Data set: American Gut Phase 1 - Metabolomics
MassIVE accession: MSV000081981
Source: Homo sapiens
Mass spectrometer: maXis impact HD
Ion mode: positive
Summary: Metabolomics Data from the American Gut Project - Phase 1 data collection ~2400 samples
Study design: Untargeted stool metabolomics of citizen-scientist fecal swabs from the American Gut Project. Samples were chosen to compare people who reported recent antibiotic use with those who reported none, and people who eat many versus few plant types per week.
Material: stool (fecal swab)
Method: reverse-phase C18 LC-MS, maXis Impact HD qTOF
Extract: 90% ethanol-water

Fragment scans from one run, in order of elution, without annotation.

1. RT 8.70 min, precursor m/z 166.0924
over 30%: [124.085]
5 to 30%: [124.048	125.079	123.089	148.086	84.044	142.964	122.083	83.049]

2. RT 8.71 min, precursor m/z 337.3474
over 30%: [337.349]
5 to 30%: [97.104	268.260	296.333	95.085	321.310	169.044	321.287	83.087	86.098]

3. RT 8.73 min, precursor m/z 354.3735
over 30%: [354.374]
5 to 30%: [284.293	184.070	225.216	344.302	128.104	237.150	151.148	100.121	331.302]

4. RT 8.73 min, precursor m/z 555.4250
over 30%: [555.428]
5 to 30%: [552.520	190.903	257.193	117.090	124.088	280.262	495.260	553.507	314.071]

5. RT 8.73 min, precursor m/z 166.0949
over 30%: [166.097	124.087]
5 to 30%: [83.059	84.047	148.091	142.969]
up to 5%: [151.062	150.073]

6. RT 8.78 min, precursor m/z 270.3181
over 30%: [270.316]
5 to 30%: [85.100	214.097]
up to 5%: [151.065]

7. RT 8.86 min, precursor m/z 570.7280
over 30%: [568.571	568.517	567.571	568.456	567.498	139.076	284.290	567.829	568.382	300.310]

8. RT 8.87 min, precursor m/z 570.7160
over 30%: [570.719	568.571]
5 to 30%: [186.124	215.145	81.032	300.285	117.093	568.652	229.147	568.489]

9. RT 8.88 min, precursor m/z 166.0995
over 30%: [166.097	124.087]
5 to 30%: [125.069	125.096	83.058]
up to 5%: [150.062	125.921]

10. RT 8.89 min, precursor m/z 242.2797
over 30%: [242.283]
5 to 30%: [85.100	164.153]
up to 5%: [128.101	125.014	202.868	219.881	183.171]

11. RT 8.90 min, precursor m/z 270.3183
over 30%: [270.315]
up to 5%: [135.004	227.256	231.125	252.148	85.098	230.137	251.836]

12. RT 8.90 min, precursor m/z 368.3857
over 30%: [368.391]
5 to 30%: [366.360	143.874	355.067	166.159	284.288	303.191	165.167	194.139	285.008]

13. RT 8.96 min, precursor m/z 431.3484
over 30%: [431.352	98.983]
5 to 30%: [429.317	167.070	415.251	221.119	413.344	151.069	177.125	208.106]

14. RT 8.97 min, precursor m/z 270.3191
over 30%: [270.317]
5 to 30%: [109.099	148.085]
up to 5%: [252.195	81.952	184.956	85.098	255.155]

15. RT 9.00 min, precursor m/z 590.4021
over 30%: [590.406	310.311]
5 to 30%: [175.132	571.565	186.134	587.559	327.274	232.072	234.190	247.822]

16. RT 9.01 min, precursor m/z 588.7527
over 30%: [117.093	558.009	186.123	175.137	585.558	81.031	310.312	586.039	400.159	572.566]

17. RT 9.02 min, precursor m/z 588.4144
over 30%: [586.033	273.191	267.178	310.309	585.616	312.297	253.158	186.125	187.127	252.098]

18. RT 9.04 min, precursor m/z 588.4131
over 30%: [117.090	244.165	247.841	175.135	215.152	99.083	586.579	233.174]
5 to 30%: [123.121	262.190]

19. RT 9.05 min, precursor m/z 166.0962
over 30%: [166.096	124.087]
5 to 30%: [107.062	84.043	148.090	125.088]
up to 5%: [85.041	148.056	150.062	136.068]

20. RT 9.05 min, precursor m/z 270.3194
over 30%: [127.145	124.080	85.099	227.251]

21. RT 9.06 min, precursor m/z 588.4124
over 30%: [117.089	81.029	487.332	157.102	390.257	451.246	554.378	175.131	267.172	585.478]

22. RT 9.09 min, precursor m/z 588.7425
over 30%: [175.135	310.309	302.199	313.207	586.044	585.611	569.715	475.182	585.444	117.088]

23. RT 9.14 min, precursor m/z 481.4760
over 30%: [481.475	479.319	282.278	339.289	243.242	299.301]
5 to 30%: [479.515	226.223	310.310	148.049]

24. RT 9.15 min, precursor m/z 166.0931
over 30%: [124.087	166.097]
5 to 30%: [84.047	125.075]
up to 5%: [97.075	148.083	120.079	138.104]

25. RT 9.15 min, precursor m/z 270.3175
over 30%: [270.315]
5 to 30%: [85.101	211.080	136.095]
up to 5%: [124.082	190.077	113.134	109.107	125.073	234.220]

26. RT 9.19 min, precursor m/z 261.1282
over 30%: [261.130]
5 to 30%: [243.159	231.032	188.068	220.124	204.141]
up to 5%: [175.064	243.100]

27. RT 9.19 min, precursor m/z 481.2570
over 30%: [481.264]
5 to 30%: [98.988	311.138	239.163	465.380	267.185	479.336	479.262	288.116	478.438]

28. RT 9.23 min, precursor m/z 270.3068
over 30%: [163.057	227.257	253.215]

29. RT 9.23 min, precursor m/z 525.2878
over 30%: [525.286	522.595]
5 to 30%: [523.604	190.900	523.487	449.701	299.180	463.410]
up to 5%: [268.253	511.358]

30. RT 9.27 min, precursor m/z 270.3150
over 30%: [270.318]
5 to 30%: [148.090	85.099	164.103	233.224	113.132]
up to 5%: [142.156	183.082	114.050]

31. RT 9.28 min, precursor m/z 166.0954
over 30%: [166.098	124.087]
5 to 30%: [83.059	125.083]
up to 5%: [135.067	148.085	84.042	149.080	142.966	150.067]

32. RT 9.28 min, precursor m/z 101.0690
over 30%: [101.071]
5 to 30%: [100.077	101.105	100.992]
up to 5%: [99.871]

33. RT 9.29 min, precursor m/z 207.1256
over 30%: [165.112	207.125	148.085]
5 to 30%: [150.062	124.085	166.085	166.099	80.945	149.871	146.096]

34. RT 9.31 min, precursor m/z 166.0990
over 30%: [166.098	124.087]
5 to 30%: [125.072	84.045	83.061]
up to 5%: [152.116	149.021]

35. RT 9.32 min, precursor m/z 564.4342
over 30%: [282.280	310.311]
5 to 30%: [327.336	564.431	309.326	283.284	299.306	311.313	281.296	300.308]

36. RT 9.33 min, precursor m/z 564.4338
over 30%: [282.279	310.310]
5 to 30%: [283.282	299.304	564.432	327.339	311.317	309.331	281.297	561.332]

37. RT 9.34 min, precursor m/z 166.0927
over 30%: [124.085]
5 to 30%: [83.058	148.083	125.080]
up to 5%: [135.051	150.088]

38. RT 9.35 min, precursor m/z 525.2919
over 30%: [525.286	522.594]
5 to 30%: [523.611	190.899	523.493	208.909	454.754	523.272]
up to 5%: [359.231	256.286]

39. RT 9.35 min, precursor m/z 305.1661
over 30%: [303.139	180.097	212.237	91.053	213.236]

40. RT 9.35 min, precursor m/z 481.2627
over 30%: [481.262]
5 to 30%: [339.287	479.320	478.434	463.368	275.117	465.378	113.129	248.224	83.087]

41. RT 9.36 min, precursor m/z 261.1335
over 30%: [261.132]
5 to 30%: [175.057	223.951	188.072	90.977	219.089	245.142	80.942	139.096	174.100]

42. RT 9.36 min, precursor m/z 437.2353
over 30%: [98.984]
5 to 30%: [437.233]
up to 5%: [267.175	116.992]

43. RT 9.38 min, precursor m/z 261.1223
over 30%: [175.068	229.113	164.106]
5 to 30%: [80.010	124.072]

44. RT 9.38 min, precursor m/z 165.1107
over 30%: [124.087	165.108]
5 to 30%: [125.071	149.071	134.084	137.103]

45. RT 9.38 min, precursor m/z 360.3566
over 30%: [360.362]
5 to 30%: [268.295	176.146	190.894	119.086	290.900	190.965	267.820	263.094	269.304]

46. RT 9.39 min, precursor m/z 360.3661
over 30%: [360.361	268.305]
5 to 30%: [190.904	133.089	269.296	318.169	358.270	209.108	93.043	169.061]

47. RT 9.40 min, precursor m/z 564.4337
over 30%: [310.312	282.279	564.430	281.295	299.307	327.333]
5 to 30%: [309.330	561.389	561.317	283.284]

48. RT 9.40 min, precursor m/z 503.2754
over 30%: [501.362	361.269	501.510	501.334	457.268	367.230	162.133	343.179	500.527	87.054]

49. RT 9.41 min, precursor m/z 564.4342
over 30%: [310.310	282.282	564.428	299.303	327.338	281.297]
5 to 30%: [283.285	311.315	309.327	561.344]

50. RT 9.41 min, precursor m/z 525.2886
over 30%: [525.286	522.601	523.602]
5 to 30%: [190.904	523.501	133.084	286.284	319.308	98.987	193.170]

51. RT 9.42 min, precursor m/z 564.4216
over 30%: [564.429	310.307	282.278	311.312]
5 to 30%: [327.336	561.333	309.328	299.304	562.332	562.539]

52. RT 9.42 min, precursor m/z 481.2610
over 30%: [481.261	479.333]
5 to 30%: [478.441	339.289	283.167	177.112	345.235	182.091	281.302	440.960]

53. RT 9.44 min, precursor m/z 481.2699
over 30%: [481.266]
5 to 30%: [479.322	479.258	479.212	339.289	131.081	210.001	283.169	478.444	177.091]

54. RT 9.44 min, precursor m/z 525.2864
over 30%: [525.287	522.602]
5 to 30%: [523.605	190.900	523.490	523.324	124.087	327.204	498.990	117.094]

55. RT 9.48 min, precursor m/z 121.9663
over 30%: [121.964]
5 to 30%: [122.096	122.045]

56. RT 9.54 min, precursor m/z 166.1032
over 30%: [124.087]
5 to 30%: [84.044	125.085	83.061	148.092	151.008]
up to 5%: [82.941	137.110	125.066	120.076]

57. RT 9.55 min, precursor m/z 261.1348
over 30%: [164.105	175.067	202.136	126.022	90.976	179.109	190.094	259.281	200.097	146.058]

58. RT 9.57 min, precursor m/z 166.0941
over 30%: [124.087]
5 to 30%: [148.088	125.092	125.077	123.084]
up to 5%: [120.080	138.060	107.061]

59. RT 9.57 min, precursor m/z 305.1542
over 30%: [305.156]
5 to 30%: [303.145	137.134	91.055	80.945]
up to 5%: [218.110	275.123	303.266	164.909	190.942]

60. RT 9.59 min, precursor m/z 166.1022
over 30%: [124.087]
5 to 30%: [125.072	148.093	83.060	84.054]
up to 5%: [142.952	139.097	122.082]

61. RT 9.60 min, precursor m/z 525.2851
over 30%: [525.288]
5 to 30%: [522.597	523.604	190.904	523.497	98.984	283.263]
up to 5%: [523.450	507.496	476.226]

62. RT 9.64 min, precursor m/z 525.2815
over 30%: [523.501	522.600	523.597]
5 to 30%: [506.508	334.967	345.193	286.276	147.121	358.936	175.897]

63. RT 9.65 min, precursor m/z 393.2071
over 30%: [393.210]
5 to 30%: [140.068	265.121	324.171	391.412]
up to 5%: [391.321	246.162	158.963	255.076	391.397]

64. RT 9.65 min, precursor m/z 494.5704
over 30%: [494.571]
5 to 30%: [492.560	98.982	124.056	491.460	232.130	380.818	162.127	453.343	203.131]

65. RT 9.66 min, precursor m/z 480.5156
over 30%: [480.516]
5 to 30%: [124.937	227.206	465.941	357.040	199.171	89.058	407.824	478.533	439.083]

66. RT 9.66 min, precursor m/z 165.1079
over 30%: [124.087	165.112]
5 to 30%: [136.088	126.079	83.065	125.067	84.044	102.975]

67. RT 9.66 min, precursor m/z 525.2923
over 30%: [525.287	522.595]
5 to 30%: [190.899	451.833	523.499	133.084	523.607	146.071	501.321	386.022]

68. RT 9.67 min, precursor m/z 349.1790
over 30%: [349.182]
5 to 30%: [347.165	199.157	80.946	126.058	195.064]
up to 5%: [167.069	133.089	333.199]

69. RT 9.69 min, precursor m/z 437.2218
over 30%: [98.984]
up to 5%: [85.100	87.978	368.970	427.710	168.035	389.130	98.953	173.159	395.292]

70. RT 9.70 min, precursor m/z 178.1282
over 30%: [91.051	110.059	99.967	88.998]
5 to 30%: [119.048	136.087	81.067	133.087	139.086	150.086]

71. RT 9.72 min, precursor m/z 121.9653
over 30%: [121.965]
5 to 30%: [105.066]

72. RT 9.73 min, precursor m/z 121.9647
over 30%: [121.966]
5 to 30%: [103.050]
up to 5%: [98.948	82.060]

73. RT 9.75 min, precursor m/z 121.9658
over 30%: [121.966]
5 to 30%: [105.071]

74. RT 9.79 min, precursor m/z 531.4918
over 30%: [531.486]
5 to 30%: [529.553	101.071	529.371	226.947	395.859	158.966	99.073	132.083	499.981]

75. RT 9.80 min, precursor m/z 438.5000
over 30%: [438.502	98.984]
5 to 30%: [129.103	379.210	117.001	203.127	145.074	87.045	381.152	270.313]

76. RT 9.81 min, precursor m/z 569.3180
over 30%: [569.317]
5 to 30%: [311.312	226.948	310.305	566.569	567.571	133.099	157.122]
up to 5%: [301.276	459.131]

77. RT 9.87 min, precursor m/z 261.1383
over 30%: [143.002	87.055	175.062	92.980	150.050	217.138	158.844]

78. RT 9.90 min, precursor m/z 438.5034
over 30%: [438.506	98.983]
5 to 30%: [436.393	170.032	270.333	184.893	298.206	436.449]
up to 5%: [166.101	242.268]

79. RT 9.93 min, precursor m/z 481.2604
over 30%: [481.262	479.327]
up to 5%: [478.435	337.281	339.294	313.261	308.288	111.118	311.166	477.433]

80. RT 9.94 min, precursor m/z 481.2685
over 30%: [481.263]
5 to 30%: [479.324]
up to 5%: [107.965	479.246	116.993	440.995	478.301	171.035	339.295	375.827]

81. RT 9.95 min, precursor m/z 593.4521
over 30%: [593.450	311.311]
5 to 30%: [590.558	429.301	312.325	99.117	591.555	430.388	525.285	131.092]

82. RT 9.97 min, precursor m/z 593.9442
over 30%: [593.953	525.279]
5 to 30%: [591.364	328.321	311.325	590.567	590.419	309.328	375.203	475.017]

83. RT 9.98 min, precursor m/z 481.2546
over 30%: [481.260]
5 to 30%: [479.329]
up to 5%: [478.442	338.304	437.345	286.149	203.145	479.265	87.045	268.300]

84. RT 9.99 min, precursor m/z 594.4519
over 30%: [592.522	328.335	478.319	525.296	525.322	585.182	524.238	188.139	565.473	539.444]

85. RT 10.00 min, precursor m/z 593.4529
over 30%: [593.452]
5 to 30%: [310.310	590.570	204.756	590.379	341.285	591.380	113.096]
up to 5%: [323.230	591.575]

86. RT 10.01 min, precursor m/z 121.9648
over 30%: [121.966]
up to 5%: [82.067]

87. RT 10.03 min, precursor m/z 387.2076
over 30%: [385.258]
5 to 30%: [133.089	341.193	384.723	184.887	353.193	138.127	285.131	191.051	218.922]

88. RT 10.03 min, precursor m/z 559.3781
over 30%: [559.384]
5 to 30%: [557.532	556.484	557.378	556.575	557.294	290.116	175.038	162.993	87.045]

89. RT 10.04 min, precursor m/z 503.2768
over 30%: [503.283]
5 to 30%: [501.379	501.330	444.966	191.023	500.513	457.271	437.243	280.210	399.235]

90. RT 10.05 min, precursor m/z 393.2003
over 30%: [197.015	323.959	184.914	267.127	322.973	147.000	191.016	293.110	158.959]

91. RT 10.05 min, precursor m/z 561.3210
over 30%: [559.385	561.328	559.509]
5 to 30%: [282.272	310.315	97.097	515.318	556.218	558.063	505.266]

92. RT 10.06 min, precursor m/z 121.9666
over 30%: [121.966]
up to 5%: [94.075]

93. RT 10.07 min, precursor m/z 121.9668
over 30%: [121.966]
up to 5%: [82.064]

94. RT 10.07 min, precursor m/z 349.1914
over 30%: [227.202	347.164	347.205	231.101	289.175	222.972]
5 to 30%: [181.079	324.081]

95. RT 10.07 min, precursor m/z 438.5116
over 30%: [98.984	436.291	334.206	98.917	301.013	436.216]
5 to 30%: [436.400	419.143	321.773	227.957]

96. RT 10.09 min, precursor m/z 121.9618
over 30%: [82.059]

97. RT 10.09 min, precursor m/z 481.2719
over 30%: [479.325]
5 to 30%: [479.239	311.140	343.221	479.381	158.967	340.287	170.097	393.336	398.048]

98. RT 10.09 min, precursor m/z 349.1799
over 30%: [349.183]
5 to 30%: [151.097	347.168	80.947	87.982	330.292	333.204	261.176]
up to 5%: [287.174]

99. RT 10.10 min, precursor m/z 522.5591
over 30%: [522.566]
5 to 30%: [520.488	503.308	286.994	501.531	475.258	157.100	498.056	227.954	379.280]

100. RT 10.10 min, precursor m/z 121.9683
over 30%: [121.965]
5 to 30%: [93.044	105.069	83.059]
up to 5%: [82.067]
